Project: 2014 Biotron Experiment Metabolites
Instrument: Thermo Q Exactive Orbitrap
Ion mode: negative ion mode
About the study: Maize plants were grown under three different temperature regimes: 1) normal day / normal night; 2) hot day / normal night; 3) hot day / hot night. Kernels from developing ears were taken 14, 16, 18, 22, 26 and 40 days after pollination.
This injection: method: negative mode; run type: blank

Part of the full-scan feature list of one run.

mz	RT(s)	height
363.215	932	5.9e4
431.202	932	1.9e4
112.954	933	3.6e4
90.980	933	2.3e4
356.186	934	1.1e5
142.982	935	1.6e5
140.986	935	1.7e5
100.961	935	8.5e4
220.147	935	3.2e4
140.986	936	2.0e5
112.972	936	5.7e4
309.145	936	2.8e4
751.075	937	1.1e5
113.018	937	2.6e4
831.659	937	1.7e4
144.977	937	8.1e4
819.060	937	1.8e4
789.586	937	1.7e4
122.025	937	1.6e4
98.955	938	8.4e4
100.961	938	9.5e4
694.956	938	4.5e4
113.017	938	3.8e4
91.026	938	2.3e4
387.156	939	4.3e4
106.041	940	1.1e5
112.954	940	3.6e4
90.980	940	2.1e4
144.977	940	7.4e4
140.986	941	1.8e5
673.096	942	2.5e4
990.635	942	2.2e4
92.006	942	1.6e5
112.972	943	5.0e4
989.635	944	7.3e4
142.982	944	1.7e5
197.029	945	1.6e4
590.996	946	2.1e4
144.977	946	7.6e4
588.998	947	2.2e4
90.980	947	2.2e4
140.986	947	1.9e5
91.004	947	1.1e5
326.233	947	3.7e4
112.972	948	4.9e4
93.007	949	8.0e4
142.982	949	1.7e5
113.018	950	3.9e4
91.026	950	2.3e4
142.982	950	1.7e5
239.060	951	6.4e4
313.078	951	3.6e4
140.986	951	1.9e5
112.953	951	3.8e4
90.980	951	2.2e4
181.071	951	4.6e4
778.559	952	1.9e4
100.933	952	5.7e4
113.010	953	2.0e4
112.960	953	2.1e4
142.982	954	1.7e5
828.619	954	2.1e4
98.955	955	9.7e4
144.977	955	9.1e4
742.536	955	1.6e4
100.961	956	1.1e5
112.954	956	3.4e4
562.897	956	2.1e4
118.993	956	4.9e4
814.531	957	3.0e4
111.007	957	5.9e4
118.924	957	5.2e4
90.981	957	1.9e4
908.560	957	3.4e4
599.077	957	3.3e4
426.923	957	2.8e4
98.906	957	1.7e4
959.534	959	2.6e4
100.961	960	1.1e5
113.017	960	4.1e4
271.227	960	2.7e4
630.885	960	1.6e4
891.547	960	1.4e5
840.548	961	1.7e4
356.186	961	1.4e5
144.977	961	8.4e4
813.529	961	5.3e4
144.977	963	8.2e4
119.035	963	1.7e4
806.585	963	1.6e4
896.559	963	2.0e4
893.553	964	2.8e4
778.560	964	1.9e4
811.524	964	2.6e4
815.529	964	2.3e4
816.531	964	2.1e4
113.018	965	3.9e4
142.982	965	1.7e5
144.977	965	8.0e4
112.972	966	4.9e4
